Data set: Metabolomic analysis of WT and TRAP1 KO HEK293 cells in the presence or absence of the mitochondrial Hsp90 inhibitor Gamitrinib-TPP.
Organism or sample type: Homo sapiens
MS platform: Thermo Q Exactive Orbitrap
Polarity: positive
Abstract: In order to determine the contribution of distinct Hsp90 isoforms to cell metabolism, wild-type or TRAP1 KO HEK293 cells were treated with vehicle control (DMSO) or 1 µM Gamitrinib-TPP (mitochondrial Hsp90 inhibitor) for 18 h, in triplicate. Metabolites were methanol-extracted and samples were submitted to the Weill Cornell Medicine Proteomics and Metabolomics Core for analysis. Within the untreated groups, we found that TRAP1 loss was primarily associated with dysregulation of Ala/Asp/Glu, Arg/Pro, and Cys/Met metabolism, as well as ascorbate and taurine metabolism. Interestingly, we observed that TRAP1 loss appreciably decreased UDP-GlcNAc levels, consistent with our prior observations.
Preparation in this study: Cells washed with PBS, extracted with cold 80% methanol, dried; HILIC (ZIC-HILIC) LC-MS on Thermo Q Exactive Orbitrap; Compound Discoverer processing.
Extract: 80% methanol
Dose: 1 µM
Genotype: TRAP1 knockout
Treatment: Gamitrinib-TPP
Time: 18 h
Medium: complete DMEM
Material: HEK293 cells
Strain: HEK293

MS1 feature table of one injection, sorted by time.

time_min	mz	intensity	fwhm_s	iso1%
8.69	758.114	2.9e4	8	-
8.69	235.080	2.9e4	23	-
8.69	219.019	2.6e4	19	-
8.69	555.152	2.0e4	9	-
8.69	122.060	1.9e4	28	-
8.69	193.058	1.9e4	7	-
8.69	205.118	1.6e4	10	-
8.71	189.988	1.7e5	18	-
8.71	476.063	1.6e5	14	21
8.71	289.077	1.3e5	14	-
8.71	192.074	1.1e5	13	-
8.71	231.134	8.5e4	10	-
8.71	116.079	8.2e4	12	-
8.71	454.081	6.9e4	11	-
8.71	116.081	6.8e4	5	-
8.71	434.084	6.5e4	13	-
8.71	116.062	6.5e4	18	-
8.71	120.966	5.5e4	288	-
8.71	396.125	5.1e4	13	-
8.71	591.126	4.3e4	10	-
8.71	492.037	3.9e4	13	-
8.71	412.102	3.9e4	11	-
8.71	385.101	3.7e4	16	-
8.71	346.068	3.5e4	18	-
8.71	327.104	3.2e4	14	-
8.71	440.088	3.2e4	14	-
8.71	184.062	2.7e4	58	-
8.71	194.048	2.6e4	15	-
8.71	547.149	1.9e4	6	-
8.71	301.013	1.4e4	5	-
8.73	130.050	2.0e5	18	-
8.73	341.012	1.5e5	16	12
8.73	253.067	8.5e4	19	-
8.73	605.091	5.7e4	11	39
8.73	190.107	5.6e4	20	-
8.73	585.109	4.9e4	11	-
8.73	310.071	4.0e4	18	-
8.73	319.030	3.7e4	13	-
8.73	756.116	2.6e4	9	-
8.73	563.127	2.6e4	10	-
8.73	171.089	2.4e4	16	-
8.73	643.061	2.3e4	10	-
8.73	772.093	2.3e4	10	-
8.73	319.021	1.8e4	11	-
8.75	198.209	1.3e5	59	32
8.75	203.139	9.4e4	13	-
8.75	269.044	8.4e4	20	-
8.75	373.975	5.7e4	18	-
8.75	621.069	3.8e4	11	-
8.75	239.106	3.3e4	19	-
8.75	330.091	3.0e4	14	-
8.75	432.086	2.6e4	9	-
8.75	214.056	2.5e4	10	-
8.75	327.032	2.3e4	15	-
8.75	274.965	2.2e4	18	-
8.75	172.097	2.0e4	74	-
8.75	382.109	1.9e4	9	-
8.75	599.087	1.7e4	6	-
8.75	583.110	1.6e4	6	-
8.77	158.092	1.0e5	14	-
8.77	344.070	6.5e4	14	25
8.77	294.093	6.0e4	19	-
8.77	152.071	5.9e4	88	-
8.77	382.996	3.0e4	19	-
8.77	282.119	2.5e4	20	-
8.77	341.083	1.9e4	10	-
8.77	150.128	1.6e4	19	-
8.79	360.048	8.2e4	16	-
8.79	338.066	4.0e4	15	-
8.79	448.064	3.4e4	13	-
8.79	451.952	3.3e4	19	-
8.79	171.076	3.2e4	28	-
8.79	113.046	3.1e4	39	-
8.79	401.024	2.9e4	10	-
8.79	109.076	2.5e4	43	-
8.79	409.020	2.4e4	13	-
8.79	387.044	2.0e4	8	-
8.79	371.067	1.9e4	20	-
8.79	149.071	1.9e4	80	-
8.79	349.086	1.7e4	6	-
8.79	395.410	1.5e4	32	-
8.81	334.093	4.6e4	17	-
8.81	262.128	3.4e4	19	-
8.81	347.020	2.7e4	12	-
8.81	470.044	2.3e4	9	-
8.81	227.043	1.9e4	21	-
8.81	98.071	1.5e4	24	-
8.83	280.139	1.4e5	18	14
8.83	117.068	6.7e4	8	-
8.83	291.026	6.5e4	19	-
8.83	275.049	4.4e4	14	-
8.83	231.972	4.3e4	13	-
8.83	385.046	4.1e4	10	-
8.83	211.969	4.0e4	16	-
8.83	294.043	2.9e4	18	-
8.85	256.017	1.2e5	14	-
8.85	195.996	1.1e5	13	-
8.85	312.111	9.9e4	16	17
8.85	316.025	5.7e4	13	-
8.85	271.990	2.9e4	17	-
8.85	249.016	2.7e4	14	-
8.85	187.144	2.7e4	94	-
8.85	356.075	2.4e4	13	-
8.85	318.023	1.7e4	9	-
8.85	253.954	1.4e4	8	-
8.88	214.006	7.8e4	16	-
8.88	279.978	4.8e4	12	-
8.88	332.002	3.6e4	12	-
8.88	398.028	2.1e4	12	-
8.88	277.998	2.0e4	10	-
8.88	341.978	1.8e4	9	-
8.88	233.969	1.6e4	8	-
8.92	229.155	7.8e4	14	-
8.92	204.123	4.7e4	9	-
8.92	218.139	3.9e4	8	-
8.92	309.138	3.7e4	16	-
8.92	343.049	1.6e4	7	-
8.94	143.082	1.7e5	17	-
8.96	196.097	2.7e4	12	-
8.96	208.025	2.4e4	55	-
8.96	172.060	1.9e4	14	-
8.96	354.077	1.7e4	9	-
8.96	248.170	1.4e4	22	-
8.96	225.029	1.4e4	13	-
8.99	321.913	2.6e4	14	-
8.99	304.899	2.1e4	17	-
8.99	237.979	1.8e4	52	-
9.01	189.087	1.8e5	17	-
9.01	250.949	2.0e4	13	-
9.01	286.996	2.0e4	14	-
9.01	168.052	1.9e4	57	-
9.01	296.918	1.6e4	12	-
9.01	426.987	1.5e4	9	-
9.01	123.941	1.5e4	19	-
9.01	323.002	1.4e4	11	-
9.03	211.069	2.1e5	21	-
9.03	206.027	1.8e5	57	-
9.03	247.004	1.7e5	56	-
9.03	140.002	1.7e5	162	-
9.03	186.995	1.3e5	60	-
9.03	182.048	9.5e4	17	-
9.03	162.100	4.4e4	15	-
9.03	189.123	4.0e4	14	-
9.03	301.020	3.3e4	22	-
9.03	297.989	2.5e4	13	-
9.03	367.046	2.3e4	11	-
9.03	278.955	2.1e4	13	-
9.03	288.030	2.1e4	14	-
9.03	278.903	2.0e4	13	-
9.03	212.149	1.6e4	13	-
9.05	162.105	2.0e5	8	-
9.05	262.982	1.4e5	52	10
9.05	329.007	9.8e4	69	16
9.05	263.061	8.8e4	18	-
9.05	344.984	5.2e4	17	-
9.05	279.038	4.5e4	20	-
9.05	189.970	3.4e4	16	-
9.05	218.033	3.3e4	41	-
9.05	223.008	2.8e4	45	-
9.05	286.943	2.6e4	15	-
9.05	226.012	2.4e4	18	-
9.05	309.037	2.0e4	10	-
9.05	383.023	1.9e4	10	-
9.05	364.016	1.8e4	14	-
9.05	334.036	1.6e4	9	-
9.05	411.010	1.6e4	14	-
9.07	162.118	1.8e5	15	-
9.07	162.103	7.9e4	18	-
9.07	252.033	5.7e4	15	-
9.07	232.017	5.1e4	15	-
9.07	285.043	5.0e4	20	-
9.07	185.021	4.7e4	163	-
9.07	304.008	4.6e4	26	-
9.07	274.027	4.4e4	18	-
9.07	249.983	4.0e4	13	-
9.07	98.975	2.8e4	102	-
9.07	117.102	2.5e4	66	-
9.07	310.176	2.3e4	15	-
9.07	350.013	1.9e4	10	-
9.07	142.035	1.8e4	50	-
9.07	256.175	1.7e4	76	-
9.07	268.060	1.6e4	9	-
9.07	354.285	1.5e4	19	-
9.07	338.884	1.5e4	14	-
9.07	272.185	1.5e4	69	-
9.09	146.019	2.2e5	309	7
9.09	200.023	1.4e5	116	-
9.09	124.024	7.9e4	167	-
9.09	224.088	6.4e4	37	-
9.09	323.040	2.1e4	15	-
9.09	230.051	1.9e4	10	-
9.09	400.091	1.8e4	13	-
9.09	84.057	1.6e4	30	-
9.09	379.993	1.5e4	10	-
9.11	183.061	2.2e5	43	-
9.11	199.039	1.6e5	35	-
9.11	163.110	1.4e5	15	-
9.11	207.998	9.3e4	14	-
9.11	79.990	4.4e4	19	-
9.11	180.978	3.8e4	43	-
9.11	367.081	3.1e4	10	-
9.11	277.002	3.0e4	18	-
9.11	202.969	2.1e4	40	-
9.11	366.070	2.0e4	9	-
9.11	304.087	1.8e4	9	-
9.11	182.026	1.6e4	107	-
9.11	216.160	1.6e4	28	-
9.11	171.138	1.5e4	69	-
9.13	147.044	1.9e5	15	-
9.13	208.075	1.3e5	33	-
9.13	395.080	9.8e4	10	18
9.13	250.051	5.7e4	15	-
9.13	233.051	5.2e4	19	-
9.13	182.088	4.7e4	16	-
9.13	207.081	4.5e4	23	-
9.13	199.180	4.1e4	19	-
9.13	158.013	4.0e4	43	-
9.13	361.059	4.0e4	10	-
9.13	227.064	3.7e4	10	-
9.13	302.121	3.5e4	13	-
9.13	202.056	3.3e4	53	-
9.13	373.085	3.0e4	11	-
9.13	389.063	3.0e4	11	-
9.13	164.128	2.9e4	87	-
9.13	268.010	2.7e4	16	-
9.13	234.097	2.7e4	15	-
9.13	259.190	2.7e4	27	-
9.13	450.059	2.6e4	20	-
9.13	274.015	2.5e4	16	-
9.13	384.113	2.3e4	14	-
9.13	207.028	2.3e4	23	-
9.13	466.117	2.1e4	13	-
9.13	235.080	2.1e4	8	-
9.13	361.041	2.0e4	19	-
9.13	164.143	1.9e4	75	-
9.13	239.149	1.9e4	71	-
9.13	350.093	1.7e4	13	-
9.13	159.065	1.5e4	69	-
9.15	320.065	5.7e4	18	-
9.15	185.059	3.5e4	36	-
9.15	263.031	3.4e4	11	-
9.15	131.118	3.3e4	19	-
9.15	180.044	3.0e4	24	-
9.15	124.047	2.8e4	15	-
9.15	200.068	2.5e4	10	-
9.15	156.042	1.9e4	24	-
9.15	405.199	1.8e4	10	-
9.15	455.089	1.7e4	9	-
9.15	166.048	1.7e4	26	-
9.18	223.108	9.7e4	14	-
9.18	203.052	7.1e4	15	-
9.18	162.124	6.8e4	14	-
9.18	182.072	6.2e4	13	-
9.18	258.108	5.4e4	13	-
9.18	147.168	5.1e4	80	-
9.18	193.028	4.3e4	15	-
9.18	176.139	3.7e4	18	-
9.18	162.097	3.6e4	6	-
9.18	240.065	3.4e4	40	-
9.18	324.022	3.1e4	18	-
9.18	165.047	2.8e4	9	-
9.18	137.060	2.6e4	15	-
9.18	147.115	2.6e4	14	-
9.18	466.037	2.4e4	14	-
9.18	188.070	2.0e4	10	-
9.18	149.023	1.7e4	15	-
9.18	415.991	1.6e4	17	-
9.18	185.092	1.6e4	27	-
9.20	305.098	9.1e4	16	21
9.20	207.078	7.8e4	37	-
9.20	183.078	5.6e4	16	-
9.20	280.049	5.4e4	18	-
9.20	129.139	5.2e4	67	-
9.20	311.022	5.0e4	19	-
9.20	267.071	5.0e4	11	-
9.20	261.144	3.4e4	22	-
9.20	280.090	3.4e4	13	-
9.20	610.183	2.9e4	10	-
9.20	513.083	2.5e4	10	-
9.20	328.082	2.3e4	11	-
9.20	164.067	2.2e4	22	-
9.20	153.102	2.1e4	68	-
9.20	118.065	2.1e4	16	-
9.20	603.147	1.7e4	9	-
9.20	407.106	1.7e4	11	-
9.20	211.144	1.7e4	18	-
9.20	392.030	1.5e4	18	-
9.22	123.044	2.1e5	15	-
9.22	308.048	1.7e5	19	17
9.22	429.101	1.2e5	13	21
9.22	343.058	5.6e4	18	-
9.22	302.031	5.5e4	19	-
9.22	286.053	5.1e4	18	31
9.22	321.076	4.3e4	15	-
9.22	423.083	4.2e4	11	-
9.22	164.070	3.9e4	15	-
9.22	264.001	3.4e4	20	-
9.22	482.094	3.1e4	14	-
9.22	505.086	3.0e4	11	-
9.22	168.099	2.9e4	13	-
9.22	228.098	2.5e4	9	-
9.22	394.009	2.5e4	14	-
9.22	445.145	2.3e4	10	-
9.22	148.047	2.2e4	13	-
9.22	264.071	2.1e4	14	-
9.22	302.081	2.1e4	14	-
9.22	154.123	2.0e4	73	-
9.22	367.150	1.8e4	10	-
9.22	107.049	1.8e4	15	-
9.22	324.013	1.7e4	15	-
9.24	242.019	1.2e5	18	-
9.24	368.056	6.4e4	20	25
9.24	384.034	5.5e4	19	-
9.24	119.049	5.1e4	16	-
9.24	332.009	4.5e4	19	-
9.24	78.956	3.8e4	66	-
9.24	406.071	2.4e4	12	-
9.24	401.102	2.3e4	13	-
9.24	330.029	1.9e4	34	-
9.24	445.075	1.8e4	10	-
9.24	209.078	1.6e4	23	-
9.26	248.027	9.7e4	19	-
9.26	327.080	8.4e4	19	-
9.26	489.109	2.0e4	13	-
9.26	346.003	1.9e4	8	-
9.26	511.104	1.9e4	6	-
9.26	203.183	1.8e4	70	-
9.26	286.000	1.8e4	13	-
9.28	284.003	4.3e4	19	-
9.28	134.060	2.1e4	30	-
9.28	147.998	2.0e4	37	-
9.28	248.170	1.6e4	34	-
9.28	414.012	1.5e4	13	-
9.30	173.092	1.1e5	12	-
9.30	159.168	2.3e4	80	-
9.30	248.005	2.1e4	56	-
9.30	411.010	1.8e4	32	-
9.30	148.039	1.7e4	23	-
9.30	150.128	1.6e4	47	-
9.30	105.996	1.6e4	73	-
9.32	157.061	1.4e5	14	-
9.32	156.102	7.4e4	17	-
9.32	249.001	2.7e4	37	-
9.32	177.087	2.1e4	13	-
9.35	203.015	9.1e4	17	-
9.37	220.971	2.2e4	46	-
9.39	426.987	1.4e4	31	-
9.41	226.930	1.5e4	39	-
9.43	344.892	1.8e4	33	-
9.43	232.118	1.5e4	25	-
9.46	194.048	7.7e4	19	-
9.46	210.957	5.3e4	44	-
9.46	287.059	4.5e4	17	-
9.46	343.234	2.8e4	13	-
9.46	246.108	2.8e4	17	-
9.46	302.974	2.6e4	56	-
9.46	244.129	2.4e4	11	-
9.46	147.959	1.8e4	39	-
9.46	316.080	1.6e4	51	-
9.48	144.927	2.3e5	48	-
9.48	184.920	4.3e4	33	-
9.48	106.972	3.6e4	78	-
9.48	238.012	3.2e4	17	-
9.48	281.054	2.8e4	20	-
9.48	204.098	2.7e4	21	-
9.48	277.089	2.7e4	19	-
9.48	303.036	2.1e4	19	-
9.48	311.032	1.9e4	15	-
9.48	278.955	1.7e4	35	-
9.48	270.965	1.7e4	33	-
9.50	168.946	1.3e5	45	-
9.50	265.077	3.5e4	19	-
9.50	378.133	1.7e4	12	-
9.50	247.079	1.6e4	19	-
9.52	331.024	4.5e4	16	-
9.52	244.932	3.9e4	39	-
9.52	309.041	2.3e4	15	-
9.52	146.926	2.1e4	41	-
9.52	324.906	1.9e4	33	-
9.52	248.124	1.9e4	12	-
9.55	179.994	3.0e4	61	-
9.55	203.103	2.8e4	15	-
9.55	219.071	2.0e4	13	-
9.55	148.034	1.9e4	17	-
9.55	268.998	1.6e4	34	-
9.55	292.959	1.5e4	39	-
9.57	175.108	1.3e5	17	-
9.57	234.918	4.9e4	42	-
9.57	226.988	4.0e4	47	-
9.57	147.076	3.9e4	34	-
9.57	160.901	3.2e4	34	-
9.57	173.078	2.8e4	49	-
9.57	250.892	1.7e4	38	-
9.57	206.072	1.7e4	22	-
9.57	340.920	1.6e4	23	-
9.57	272.150	1.5e4	44	-
9.57	274.936	1.5e4	24	-
9.59	127.050	1.5e5	15	7
9.59	197.090	4.8e4	19	-
9.59	323.909	2.8e4	38	-
